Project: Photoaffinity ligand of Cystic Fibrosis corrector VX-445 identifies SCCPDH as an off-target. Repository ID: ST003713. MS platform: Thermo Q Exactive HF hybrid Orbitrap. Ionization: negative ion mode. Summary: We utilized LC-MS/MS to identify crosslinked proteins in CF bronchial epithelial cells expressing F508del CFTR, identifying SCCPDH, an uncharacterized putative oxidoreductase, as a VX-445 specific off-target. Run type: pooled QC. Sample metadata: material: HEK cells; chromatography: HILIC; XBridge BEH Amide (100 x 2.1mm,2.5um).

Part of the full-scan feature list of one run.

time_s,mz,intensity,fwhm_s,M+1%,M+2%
502,233.078,1.1e5,3,13,-
502,482.031,2.8e4,6,-,-
502,694.124,2.4e4,4,-,-
503,466.014,3.1e4,4,42,-
503,387.115,3.9e4,9,-,-
504,630.113,3.1e4,6,-,-
504,495.042,2.4e4,6,-,-
505,670.093,5.1e4,5,26,-
506,236.023,8.0e4,7,-,-
506,647.066,3.1e4,4,-,-
507,106.041,6.4e4,1,-,-
507,391.016,3.8e4,7,-,-
509,88.040,6.1e4,10,-,-
510,190.928,1.1e5,24,5,-
510,205.083,2.3e4,4,-,-
511,145.061,2.5e4,4,-,-
513,421.006,1.2e5,7,10,-
513,404.053,4.5e4,11,-,-
513,132.867,1.7e5,6,-,-
513,174.955,9.5e4,1,-,-
515,444.033,7.4e4,11,10,-
515,346.843,2.7e4,21,-,-
515,112.985,2.1e5,3,-,-
515,475.990,9.8e4,11,-,-
515,693.927,3.2e4,12,-,-
516,158.925,1.2e5,3,-,-
516,542.797,4.8e4,9,-,-
516,378.013,4.2e4,14,-,-
516,268.983,4.2e4,10,-,-
516,412.882,2.1e5,13,-,-
516,89.024,1.9e5,2,-,-
516,261.073,1.6e5,8,-,-
517,280.036,8.7e4,12,7,-
517,586.855,3.0e4,5,-,-
517,196.950,3.0e4,8,-,-
517,302.052,3.2e4,15,-,-
517,706.815,3.0e4,5,-,-
518,158.925,1.4e5,2,-,-
518,510.859,9.6e4,10,-,-
518,573.967,9.4e4,9,-,-
518,488.877,9.3e4,6,-,-
518,294.928,2.4e4,8,-,-
518,769.922,2.4e4,7,-,-
518,314.906,1.4e5,18,-,-
518,259.022,5.1e4,6,10,-
518,608.837,4.5e4,9,-,-
518,229.067,2.5e4,16,-,-
518,671.945,4.2e4,9,-,-
518,89.024,2.1e5,2,-,-
518,356.999,3.3e4,8,-,-
518,418.039,2.7e4,13,-,-
519,196.894,5.8e4,17,-,-
519,168.990,2.5e4,14,-,-
519,444.820,7.5e4,14,-,-
519,112.985,1.7e5,2,-,-
519,158.925,1.0e5,2,-,-
519,791.905,2.7e4,10,-,-
520,347.040,2.0e5,6,-,-
520,89.024,1.9e5,2,-,-
520,595.949,2.5e4,16,-,-
520,630.819,2.7e4,14,-,-
521,445.017,7.1e4,6,12,-
521,532.841,3.8e4,17,-,-
521,112.985,2.2e5,7,-,-
521,89.024,2.0e5,4,-,-
522,216.928,9.2e4,12,-,-
522,564.779,3.0e4,19,-,-
523,133.013,1.6e5,6,-,-
523,411.021,7.2e4,6,-,-
523,198.917,2.9e4,34,-,-
523,152.002,3.1e4,6,-,-
524,168.042,1.5e5,9,-,-
524,195.992,2.6e4,8,-,-
524,313.044,1.5e5,7,9,-
524,133.014,1.8e5,2,-,-
525,216.928,9.1e4,24,-,-
525,112.985,2.1e5,4,-,-
525,174.955,1.1e5,10,-,-
525,164.956,5.0e4,84,-,-
525,275.089,5.0e4,5,-,-
526,434.864,3.1e4,24,-,-
527,174.955,1.1e5,2,-,-
528,176.935,1.7e5,3,-,-
528,219.062,4.5e4,6,-,-
528,326.989,7.2e4,7,-,-
528,229.012,2.0e5,7,-,-
529,211.001,2.5e4,9,-,-
529,318.076,2.3e4,5,-,-
530,291.943,3.4e4,6,-,-
531,132.867,1.8e5,14,-,-
532,246.073,5.7e4,6,10,-
533,132.867,1.8e5,1,-,-
534,426.013,5.2e4,5,-,-
535,321.130,9.5e4,6,-,-
535,419.108,4.1e4,5,-,-
535,253.050,3.7e4,4,-,-
536,273.038,6.6e4,12,-,-
536,174.040,6.1e4,9,-,-
536,187.120,2.8e4,6,-,-
539,191.067,2.4e4,5,-,-
539,398.026,6.4e4,8,12,-
540,132.867,1.9e5,22,-,-
543,405.092,1.9e5,5,10,-
547,252.039,6.0e4,8,-,-
547,195.051,1.7e5,6,-,-
547,93.046,3.4e4,8,-,-
547,274.021,2.6e4,9,-,-
548,271.081,3.0e4,6,-,-
548,241.092,2.3e4,6,-,-
548,131.082,2.0e5,5,6,-
549,391.040,3.0e4,6,-,-
549,467.035,3.3e4,7,-,-
550,229.046,4.4e4,6,-,-
550,280.104,3.1e4,5,-,-
551,247.057,1.3e5,6,-,-
551,450.173,6.8e4,5,27,-
551,231.027,4.2e4,6,-,-
551,210.028,4.2e4,13,-,-
551,89.024,2.0e5,3,-,-
554,274.105,2.3e4,6,-,-
556,338.989,2.7e4,5,-,-
556,241.012,1.2e5,5,7,-
556,420.022,3.8e4,8,-,-
556,322.045,1.9e5,8,9,-
556,460.028,5.1e4,6,-,-
559,422.088,6.4e4,6,-,-
560,135.029,3.1e4,6,-,-
560,267.072,2.4e4,25,-,-
560,336.888,3.2e4,42,-,-
561,213.085,3.4e4,5,-,-
561,115.003,3.3e4,8,-,-
561,291.029,2.4e4,7,-,-
561,92.996,4.4e4,95,-,-
561,191.019,1.7e5,52,-,-
561,89.024,1.9e5,44,-,-
562,116.025,2.7e4,310,-,-
562,260.026,2.5e4,23,-,-
563,171.006,1.4e5,6,-,-
563,392.013,3.1e4,5,-,-
563,336.051,2.6e4,5,-,-
563,225.099,4.5e4,6,-,-
564,489.990,2.3e4,6,32,-
564,106.041,5.3e4,1,-,-
565,371.015,4.4e4,6,-,-
566,174.955,1.6e5,39,-,-
566,134.865,6.5e4,86,-,-
566,131.082,5.5e4,6,-,-
568,357.000,6.9e4,29,-,-
568,334.126,4.0e4,5,15,-
570,132.867,2.1e5,6,-,-
571,258.038,2.1e5,5,-,-
573,132.867,2.1e5,5,-,-
573,134.864,1.1e5,86,-,-
574,408.163,2.4e4,5,-,-
575,176.935,7.1e4,36,-,-
575,784.152,3.5e4,6,29,-
576,549.168,4.1e4,11,-,-
578,112.985,2.3e5,4,-,-
578,348.001,3.3e4,5,-,-
579,132.867,1.9e5,4,-,-
579,194.946,1.4e5,31,-,-
579,289.033,1.2e5,10,-,-
580,387.010,2.5e4,12,-,-
580,136.862,5.4e4,48,-,-
581,132.867,2.0e5,14,-,-
585,190.928,1.0e5,82,-,-
585,343.091,4.6e4,7,-,-
586,191.019,1.3e5,3,-,-
586,134.046,9.9e4,9,7,-
591,112.985,2.3e5,6,-,-
593,275.125,1.9e5,6,13,-
593,373.102,3.7e4,6,-,-
595,354.061,1.3e5,5,10,-
595,261.109,8.5e4,6,11,-
595,449.153,5.9e4,4,18,-
596,149.936,3.3e4,14,-,-
597,146.923,2.5e4,30,-,-
597,235.003,2.4e4,17,-,-
597,174.956,2.1e5,32,-,-
598,993.659,3.3e4,3,74,-
598,711.594,2.6e4,4,-,-
598,73.569,8.0e4,5,-,-
598,730.091,4.9e4,6,34,-
598,193.926,3.7e4,14,-,-
598,267.010,2.5e4,16,-,-
598,475.091,2.4e4,8,-,-
598,662.605,4.7e4,4,-,-
598,782.063,4.1e4,6,27,-
598,858.058,3.1e4,7,28,-
599,112.936,9.0e4,3,-,-
599,761.084,5.6e4,6,-,-
599,541.058,5.3e4,6,24,-
599,711.092,4.6e4,4,32,-
599,252.994,2.3e4,42,-,-
600,146.938,7.6e4,55,-,-
600,290.968,2.4e4,5,-,-
600,884.172,6.4e4,4,-,-
601,191.019,2.2e5,13,-,-
602,319.043,6.0e4,7,-,-
602,443.128,3.6e4,5,15,-
